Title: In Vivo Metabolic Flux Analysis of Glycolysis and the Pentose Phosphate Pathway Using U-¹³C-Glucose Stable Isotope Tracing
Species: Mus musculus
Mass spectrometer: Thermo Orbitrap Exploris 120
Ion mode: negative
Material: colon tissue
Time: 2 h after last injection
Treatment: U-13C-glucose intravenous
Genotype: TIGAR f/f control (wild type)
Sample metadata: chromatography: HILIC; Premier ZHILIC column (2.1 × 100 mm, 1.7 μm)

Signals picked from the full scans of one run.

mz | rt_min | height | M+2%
292.0949 | 4.75 | 7.0e5 | -
232.0939 | 4.75 | 6.9e5 | -
296.1083 | 4.75 | 6.6e5 | -
284.0987 | 4.75 | 6.3e5 | -
221.0860 | 4.75 | 5.7e5 | -
294.1016 | 4.75 | 5.5e5 | -
294.9970 | 4.75 | 4.9e5 | -
325.1844 | 4.75 | 4.2e5 | -
174.0592 | 4.75 | 4.1e5 | -
293.1797 | 4.75 | 3.8e5 | -
100.0678 | 4.75 | 3.6e5 | -
226.1028 | 4.75 | 3.2e5 | -
296.9926 | 4.75 | 3.1e5 | -
504.2634 | 4.75 | 3.0e5 | -
169.0118 | 4.75 | 2.7e5 | -
86.0328 | 4.75 | 2.7e5 | -
245.1142 | 4.75 | 2.5e5 | -
79.9573 | 4.75 | 2.3e5 | -
185.0762 | 4.75 | 1.8e6 | -
367.1053 | 4.75 | 1.7e6 | -
237.0915 | 4.75 | 1.6e6 | -
113.0357 | 4.75 | 1.6e6 | -
75.0088 | 4.75 | 1.6e6 | -
97.0295 | 4.75 | 1.5e6 | -
265.1479 | 4.75 | 1.5e6 | -
291.0915 | 4.75 | 1.1e6 | -
115.0037 | 4.75 | 1.1e6 | -
173.0559 | 4.75 | 1.0e6 | -
183.0695 | 4.75 | 8.0e5 | -
173.0933 | 4.75 | 7.9e5 | -
113.0244 | 4.75 | 6.7e5 | -
130.0227 | 4.75 | 6.7e5 | -
184.0728 | 4.75 | 6.5e5 | -
88.0404 | 4.75 | 6.2e5 | -
114.0197 | 4.75 | 5.9e5 | -
327.0869 | 4.75 | 5.7e5 | -
298.0239 | 4.75 | 5.4e5 | -
192.0231 | 4.75 | 4.9e5 | -
295.1050 | 4.75 | 4.8e5 | -
166.9752 | 4.75 | 4.6e5 | -
198.0610 | 4.75 | 4.2e5 | -
122.0451 | 4.75 | 4.2e5 | -
152.0467 | 4.75 | 4.0e5 | -
321.0492 | 4.75 | 3.4e5 | -
127.0513 | 4.75 | 3.4e5 | -
606.7438 | 4.75 | 2.8e5 | -
149.0366 | 4.75 | 2.5e5 | -
547.1683 | 4.75 | 2.4e5 | -
471.9567 | 4.75 | 2.3e5 | -
449.1887 | 4.75 | 2.2e5 | -
145.0619 | 4.76 | 1.9e6 | -
201.0710 | 4.76 | 1.5e6 | -
366.1089 | 4.76 | 5.6e5 | -
78.9590 | 4.76 | 5.5e5 | -
481.0005 | 4.76 | 4.8e5 | -
293.1755 | 4.76 | 4.5e5 | -
146.0652 | 4.76 | 4.5e5 | -
486.9990 | 4.76 | 3.9e5 | -
226.1197 | 4.76 | 3.6e5 | -
405.2680 | 4.76 | 3.3e5 | -
339.1999 | 4.76 | 3.2e5 | -
95.0138 | 4.76 | 3.1e5 | -
287.9943 | 4.76 | 3.0e5 | -
245.0973 | 4.76 | 3.0e5 | -
103.0037 | 4.76 | 2.7e5 | -
377.9978 | 4.76 | 2.6e5 | -
128.0353 | 4.76 | 2.5e5 | -
341.1089 | 4.76 | 2.3e5 | -
102.0197 | 4.76 | 2.2e5 | -
178.0721 | 4.76 | 1.6e6 | -
73.0295 | 4.76 | 1.3e6 | -
222.0619 | 4.76 | 6.7e5 | -
244.1303 | 4.76 | 6.2e5 | -
92.0345 | 4.76 | 4.9e5 | -
143.0350 | 4.76 | 4.3e5 | -
472.9545 | 4.76 | 3.7e5 | -
146.0823 | 4.76 | 3.6e5 | -
412.9333 | 4.76 | 3.4e5 | -
154.0622 | 4.76 | 3.3e5 | -
168.0778 | 4.76 | 3.2e5 | -
81.0346 | 4.76 | 3.1e5 | -
193.0353 | 4.76 | 2.9e5 | -
197.0576 | 4.76 | 2.8e5 | -
145.0143 | 4.76 | 2.7e5 | -
221.0124 | 4.76 | 2.6e5 | -
193.0653 | 4.76 | 2.4e5 | -
118.0510 | 4.77 | 1.5e6 | -
217.1193 | 4.77 | 7.7e5 | -
117.9287 | 4.77 | 6.8e5 | -
72.0091 | 4.77 | 6.0e5 | -
173.0091 | 4.77 | 4.6e5 | -
225.0616 | 4.77 | 3.9e5 | -
150.0399 | 4.77 | 3.1e5 | -
523.2255 | 4.77 | 3.1e5 | -
105.0193 | 4.77 | 2.8e5 | -
166.0544 | 4.77 | 2.6e5 | -
494.9365 | 4.77 | 2.5e5 | -
132.0496 | 4.77 | 2.4e5 | -
209.0303 | 4.77 | 2.3e5 | -
112.0517 | 4.78 | 1.2e6 | -
152.9959 | 4.78 | 4.8e5 | -
235.9789 | 4.78 | 3.5e5 | -
140.0119 | 4.78 | 3.1e5 | -
411.9356 | 4.78 | 2.7e5 | -
72.9931 | 4.78 | 4.3e5 | -
134.0472 | 4.78 | 3.8e5 | -
241.0119 | 4.78 | 2.9e5 | -
274.1772 | 4.79 | 1.8e6 | -
261.0286 | 4.79 | 9.5e5 | -
493.9386 | 4.79 | 2.7e5 | -
126.9051 | 4.79 | 2.1e5 | -
278.9814 | 4.79 | 8.1e5 | -
236.9713 | 4.80 | 1.5e6 | -
112.0517 | 4.80 | 1.0e6 | -
201.0255 | 4.80 | 9.9e5 | 18
98.9491 | 4.80 | 2.5e5 | -
116.0717 | 4.80 | 5.4e5 | -
180.0595 | 4.81 | 1.3e6 | -
134.8946 | 4.81 | 2.5e5 | -
347.1031 | 4.81 | 2.2e5 | -
104.0353 | 4.82 | 2.3e5 | -
201.0255 | 4.83 | 9.1e5 | -
88.0404 | 4.83 | 2.8e5 | -
190.9860 | 4.83 | 2.4e5 | -
168.9894 | 4.86 | 3.8e5 | -
112.0517 | 4.87 | 9.7e5 | -
88.0404 | 4.87 | 2.8e5 | -
99.0087 | 4.87 | 6.9e5 | -
101.0244 | 4.87 | 5.9e5 | -
195.0510 | 4.88 | 8.7e5 | -
85.0295 | 4.88 | 5.3e5 | -
135.0299 | 4.88 | 3.1e5 | -
215.0328 | 4.88 | 2.0e6 | 31
87.0087 | 4.88 | 1.9e6 | -
161.0455 | 4.88 | 1.4e6 | -
278.9814 | 4.88 | 9.1e5 | 4
99.0087 | 4.88 | 7.9e5 | -
295.9948 | 4.88 | 7.3e5 | -
75.0088 | 4.88 | 3.3e5 | -
191.0197 | 4.88 | 8.8e5 | -
175.0248 | 4.88 | 3.3e5 | -
471.9566 | 4.88 | 2.3e5 | -
74.0247 | 4.88 | 2.1e5 | -
88.0404 | 4.89 | 2.7e5 | -
131.0826 | 4.92 | 4.1e5 | -
259.0129 | 4.92 | 2.8e5 | -
174.0883 | 4.93 | 2.8e5 | -
131.0826 | 4.94 | 8.0e5 | -
174.0884 | 4.94 | 4.3e5 | -
337.0777 | 4.94 | 2.7e5 | 23
87.0087 | 4.95 | 7.9e5 | -
594.0620 | 4.95 | 1.4e6 | 12
112.0517 | 4.95 | 9.4e5 | -
628.9975 | 4.95 | 7.1e5 | 12
610.0358 | 4.95 | 5.7e5 | 9
168.9894 | 4.95 | 4.2e5 | -
89.0244 | 4.96 | 1.2e6 | -
298.0238 | 4.96 | 1.1e6 | 5
246.9918 | 4.96 | 9.7e5 | 5
577.0968 | 4.96 | 6.5e5 | 11
627.9996 | 4.96 | 4.4e5 | -
92.0345 | 4.96 | 2.5e5 | -
286.0602 | 4.96 | 2.2e5 | 17
195.0510 | 4.96 | 8.9e5 | -
576.0935 | 4.96 | 5.5e5 | -
378.1042 | 4.96 | 4.9e5 | -
134.0472 | 4.96 | 4.0e5 | -
711.0013 | 4.96 | 2.2e5 | 22
216.8538 | 4.96 | 2.1e5 | -
348.0870 | 4.97 | 2.5e5 | -
378.0975 | 4.97 | 3.0e5 | 11
191.9838 | 5.00 | 6.8e5 | -
141.0170 | 5.01 | 1.9e6 | -
134.8950 | 5.01 | 4.2e5 | -
114.9341 | 5.01 | 2.6e5 | -
211.9292 | 5.01 | 2.1e5 | -
192.9114 | 5.01 | 2.2e5 | -
195.9058 | 5.02 | 6.4e5 | -
117.9287 | 5.02 | 5.5e5 | -
240.8707 | 5.02 | 2.2e5 | -
410.5634 | 5.02 | 4.2e5 | -
140.0118 | 5.03 | 4.1e5 | -
112.0517 | 5.03 | 9.6e5 | -
298.0238 | 5.03 | 8.8e5 | 6
87.0087 | 5.03 | 6.5e5 | -
608.1503 | 5.04 | 4.0e5 | -
89.0244 | 5.04 | 1.3e6 | -
216.0527 | 5.04 | 9.1e5 | -
556.1647 | 5.04 | 7.3e5 | -
508.0036 | 5.04 | 2.2e5 | -
129.0194 | 5.05 | 1.0e6 | -
243.0275 | 5.05 | 5.4e5 | -
296.0517 | 5.05 | 5.3e5 | -
92.0345 | 5.05 | 2.5e5 | -
486.0218 | 5.05 | 1.6e6 | -
112.0517 | 5.05 | 1.0e6 | -
78.9590 | 5.05 | 9.6e5 | -
329.9895 | 5.05 | 7.4e5 | 14
175.0248 | 5.05 | 4.1e5 | -
111.0088 | 5.05 | 3.5e5 | -
